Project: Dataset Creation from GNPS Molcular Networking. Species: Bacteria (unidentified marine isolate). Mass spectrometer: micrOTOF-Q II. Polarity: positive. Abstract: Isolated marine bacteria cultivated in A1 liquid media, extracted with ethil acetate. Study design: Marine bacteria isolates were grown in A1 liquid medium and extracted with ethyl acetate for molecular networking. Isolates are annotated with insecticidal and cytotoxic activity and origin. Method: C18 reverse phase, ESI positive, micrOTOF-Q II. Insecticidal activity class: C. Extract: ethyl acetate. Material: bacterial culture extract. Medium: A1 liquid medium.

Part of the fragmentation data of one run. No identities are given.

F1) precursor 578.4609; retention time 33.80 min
| MZ | Relative |
| :-: | :-: |
| 97.099 | 123 |
| 133.080 | 116 |
| 283.173 | 629 |
| 301.273 | 634 |
| 339.314 | 146 |
| 359.309 | 184 |
| 383.348 | 85 |
| 533.437 | 892 |
| 534.459 | 194 |
| 578.460 | 999 |

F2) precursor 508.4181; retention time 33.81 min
| MZ | Relative |
| :-: | :-: |
| 263.192 | 102 |
| 314.304 | 94 |
| 357.353 | 146 |
| 419.362 | 122 |
| 442.178 | 94 |
| 457.178 | 98 |
| 463.405 | 999 |
| 464.397 | 180 |
| 467.168 | 124 |
| 508.412 | 196 |

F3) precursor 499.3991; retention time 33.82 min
| MZ | Relative |
| :-: | :-: |
| 184.062 | 849 |
| 193.129 | 899 |
| 201.109 | 824 |
| 280.276 | 999 |
| 283.176 | 874 |
| 356.098 | 824 |
| 457.036 | 899 |
| 469.299 | 874 |
| 485.352 | 724 |
| 496.754 | 699 |

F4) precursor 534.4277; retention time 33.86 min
| MZ | Relative |
| :-: | :-: |
| 117.096 | 307 |
| 285.172 | 250 |
| 330.308 | 263 |
| 488.895 | 83 |
| 489.412 | 999 |
| 490.387 | 64 |
| 490.501 | 90 |
| 491.432 | 275 |
| 494.826 | 307 |
| 532.405 | 38 |

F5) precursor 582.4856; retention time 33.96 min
| MZ | Relative |
| :-: | :-: |
| 301.271 | 774 |
| 302.283 | 86 |
| 303.279 | 50 |
| 319.292 | 96 |
| 359.307 | 83 |
| 368.885 | 35 |
| 435.368 | 33 |
| 562.806 | 34 |
| 565.471 | 38 |
| 582.494 | 999 |

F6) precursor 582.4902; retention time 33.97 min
| MZ | Relative |
| :-: | :-: |
| 111.123 | 15 |
| 117.089 | 49 |
| 301.271 | 505 |
| 302.275 | 131 |
| 319.305 | 18 |
| 359.314 | 104 |
| 417.357 | 26 |
| 565.518 | 16 |
| 582.492 | 999 |

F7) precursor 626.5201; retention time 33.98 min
| MZ | Relative |
| :-: | :-: |
| 285.269 | 124 |
| 286.281 | 29 |
| 301.266 | 34 |
| 302.266 | 39 |
| 323.222 | 38 |
| 329.291 | 95 |
| 461.361 | 33 |
| 519.436 | 24 |
| 609.485 | 30 |
| 626.519 | 999 |

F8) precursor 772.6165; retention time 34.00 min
| MZ | Relative |
| :-: | :-: |
| 97.096 | 33 |
| 107.080 | 46 |
| 256.126 | 40 |
| 302.297 | 48 |
| 345.299 | 44 |
| 353.179 | 42 |
| 397.373 | 39 |
| 433.210 | 33 |
| 688.371 | 44 |
| 772.610 | 999 |

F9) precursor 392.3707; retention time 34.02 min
| MZ | Relative |
| :-: | :-: |
| 89.054 | 172 |
| 103.074 | 187 |
| 121.025 | 242 |
| 285.279 | 656 |
| 286.292 | 195 |
| 343.314 | 722 |
| 344.340 | 246 |
| 348.320 | 219 |
| 375.346 | 999 |
| 376.348 | 168 |

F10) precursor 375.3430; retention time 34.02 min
| MZ | Relative |
| :-: | :-: |
| 109.086 | 999 |
| 122.999 | 244 |
| 234.266 | 195 |
| 314.255 | 853 |
| 361.322 | 901 |
| 372.239 | 292 |

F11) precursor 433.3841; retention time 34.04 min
| MZ | Relative |
| :-: | :-: |
| 91.051 | 473 |
| 285.277 | 806 |
| 287.246 | 419 |
| 288.269 | 398 |
| 291.180 | 387 |
| 329.302 | 687 |
| 348.388 | 430 |
| 370.208 | 376 |
| 419.362 | 376 |
| 431.286 | 999 |

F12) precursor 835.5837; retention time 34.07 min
| MZ | Relative |
| :-: | :-: |
| 115.069 | 840 |
| 117.084 | 769 |
| 133.087 | 650 |
| 350.247 | 523 |
| 356.290 | 769 |
| 377.204 | 500 |
| 385.355 | 507 |
| 386.783 | 753 |
| 421.234 | 507 |
| 835.573 | 999 |
